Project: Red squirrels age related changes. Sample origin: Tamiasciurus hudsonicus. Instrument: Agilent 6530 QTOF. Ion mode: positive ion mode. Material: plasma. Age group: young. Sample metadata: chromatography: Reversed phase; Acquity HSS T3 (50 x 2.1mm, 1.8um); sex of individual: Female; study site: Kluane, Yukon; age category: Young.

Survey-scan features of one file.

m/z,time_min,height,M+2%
97.968,24.94,1.9e3,-
122.977,24.94,1.9e3,-
158.999,24.94,1.7e3,-
173.961,24.95,5.1e3,-
142.990,24.95,3.8e3,-
826.058,24.95,2.9e3,-
147.953,24.95,2.1e3,-
797.064,24.95,2.1e3,-
608.996,24.95,1.8e3,-
827.558,24.95,1.7e3,-
127.957,24.96,6.5e3,-
101.965,24.96,4.5e3,-
182.970,24.96,4.4e3,-
733.620,24.96,4.1e3,-
116.986,24.96,3.6e3,-
174.958,24.96,3.4e3,-
825.573,24.96,2.8e3,-
126.086,24.96,2.2e3,-
155.003,24.96,2.1e3,-
185.988,24.96,2.0e3,-
418.774,24.96,1.8e3,-
144.965,24.96,1.8e3,-
886.535,24.96,1.6e3,-
817.063,24.97,5.9e3,-
819.580,24.97,5.7e3,-
738.543,24.97,4.7e3,-
820.070,24.97,4.3e3,-
910.547,24.97,1.8e3,-
188.978,24.97,1.8e3,-
139.983,24.97,1.7e3,-
144.970,24.97,1.7e3,-
176.954,24.97,1.6e3,-
159.982,24.97,3.5e3,-
426.766,24.97,2.8e3,-
936.525,24.97,2.6e3,-
126.985,24.97,2.4e3,-
887.557,24.97,1.6e3,-
425.768,24.98,4.8e3,-
417.280,24.98,4.7e3,-
385.168,24.98,3.3e3,-
842.565,24.98,3.3e3,-
828.566,24.98,2.6e3,-
603.300,24.98,2.0e3,-
975.527,24.98,1.9e3,45
458.775,24.98,1.9e3,-
844.060,24.98,1.7e3,-
853.566,24.99,6.8e3,-
748.587,24.99,5.8e3,-
445.762,24.99,4.4e3,-
834.072,24.99,4.1e3,-
863.059,24.99,3.2e3,-
444.763,24.99,2.7e3,-
918.554,24.99,2.6e3,35
864.050,24.99,2.3e3,-
914.543,24.99,2.1e3,-
133.930,24.99,2.1e3,-
924.568,24.99,2.1e3,-
619.294,25.00,6.9e3,-
756.586,25.00,3.9e3,-
446.765,25.00,2.6e3,-
138.972,25.00,2.4e3,-
205.987,25.00,2.3e3,-
415.757,25.00,2.1e3,-
458.277,25.00,1.8e3,-
732.587,25.00,1.8e3,-
814.549,25.01,7.7e3,-
809.071,25.01,2.5e3,-
445.367,25.01,2.1e3,-
860.608,25.02,6.6e3,-
844.575,25.02,5.7e3,30
767.599,25.02,5.5e3,-
169.984,25.02,4.1e3,-
167.009,25.02,3.1e3,-
752.557,25.02,2.9e3,-
882.589,25.02,2.5e3,-
392.287,25.02,2.4e3,-
810.069,25.02,2.2e3,-
885.550,25.02,2.2e3,-
404.781,25.02,1.9e3,-
790.577,25.02,1.8e3,-
801.591,25.02,1.8e3,-
888.535,25.02,1.7e3,89
822.596,25.02,8.8e3,33
504.345,25.02,4.9e3,-
841.568,25.02,3.9e3,-
851.564,25.02,2.6e3,-
845.073,25.02,2.6e3,-
617.283,25.02,2.1e3,-
750.550,25.02,2.0e3,-
821.071,25.03,4.3e3,30
826.560,25.03,4.0e3,-
507.363,25.03,3.3e3,-
819.064,25.03,2.4e3,-
831.570,25.03,2.3e3,-
806.068,25.03,2.2e3,-
852.057,25.03,2.2e3,-
818.069,25.04,7.1e3,-
433.763,25.04,5.1e3,-
361.167,25.04,5.0e3,-
432.765,25.04,2.9e3,-
434.265,25.04,2.8e3,-
363.164,25.04,2.4e3,-
912.524,25.04,2.0e3,69
828.058,25.04,2.0e3,-
894.547,25.04,1.9e3,-
839.060,25.05,5.7e3,-
838.057,25.05,2.0e3,-
813.948,25.07,2.0e3,-
790.608,25.15,6.0e3,-
679.944,25.19,1.8e3,-
814.564,25.20,7.8e3,-
337.168,25.20,6.6e3,43
421.765,25.20,6.0e3,-
422.763,25.20,3.1e3,-
785.052,25.20,2.5e3,-
814.056,25.20,2.3e3,-
798.086,25.20,2.3e3,-
766.539,25.21,6.8e3,-
817.573,25.21,5.9e3,-
420.765,25.21,4.2e3,-
391.758,25.21,2.0e3,-
820.589,25.22,8.2e3,-
826.572,25.22,3.2e3,-
748.533,25.22,2.7e3,-
769.576,25.22,2.0e3,-
424.777,25.22,7.9e3,-
434.275,25.22,4.2e3,-
821.081,25.22,4.2e3,-
827.570,25.22,3.8e3,-
807.577,25.22,3.0e3,-
825.593,25.22,2.3e3,-
829.573,25.22,2.0e3,-
782.598,25.23,7.9e3,-
888.534,25.23,3.2e3,-
804.583,25.23,3.1e3,-
840.069,25.23,2.8e3,-
816.567,25.23,2.8e3,-
361.169,25.23,2.2e3,-
720.590,25.24,5.9e3,-
437.786,25.24,5.6e3,-
830.583,25.24,4.8e3,-
834.087,25.24,3.8e3,-
870.558,25.24,3.7e3,31
446.774,25.24,1.8e3,-
742.570,25.25,2.5e3,-
876.565,25.26,3.4e3,-
339.172,25.26,3.1e3,-
767.562,25.26,2.1e3,-
889.535,25.26,1.9e3,-
847.579,25.26,1.9e3,-
740.558,25.26,1.7e3,-
414.774,25.26,1.7e3,-
819.078,25.27,4.5e3,-
795.593,25.27,2.4e3,-
836.057,25.27,1.7e3,-
927.533,25.27,2.6e3,-
890.532,25.27,2.2e3,-
822.088,25.28,5.3e3,-
816.603,25.28,3.4e3,-
802.589,25.28,3.0e3,-
807.583,25.28,3.0e3,-
433.769,25.28,2.1e3,-
798.071,25.28,1.9e3,-
841.072,25.28,1.9e3,-
435.273,25.28,1.7e3,-
833.082,25.28,1.6e3,-
758.594,25.29,7.3e3,47
828.067,25.29,3.1e3,-
426.789,25.29,3.0e3,-
532.377,25.29,2.9e3,-
802.579,25.29,2.6e3,-
492.350,25.29,1.9e3,-
887.550,25.29,1.8e3,-
406.778,25.30,6.5e3,-
801.613,25.30,2.7e3,-
832.082,25.30,1.9e3,-
429.373,25.31,6.9e3,-
780.572,25.31,3.7e3,-
877.557,25.31,1.8e3,-
885.557,25.32,2.6e3,-
886.547,25.32,2.3e3,-
856.568,25.32,2.0e3,-
861.570,25.32,1.7e3,-
866.545,25.32,3.7e3,68
645.310,25.32,3.5e3,20
804.572,25.32,2.7e3,-
928.535,25.32,2.0e3,-
146.956,25.32,1.7e3,-
785.599,25.33,2.4e3,-
908.532,25.33,2.0e3,-
854.554,25.33,1.9e3,-
878.522,25.33,1.7e3,86
605.306,25.34,3.3e3,-
139.982,25.34,2.5e3,-
911.536,25.34,1.9e3,-
801.074,25.34,1.8e3,-
840.591,25.35,8.8e3,52
404.781,25.35,3.6e3,-
910.548,25.35,2.7e3,-
901.722,25.36,3.6e3,33
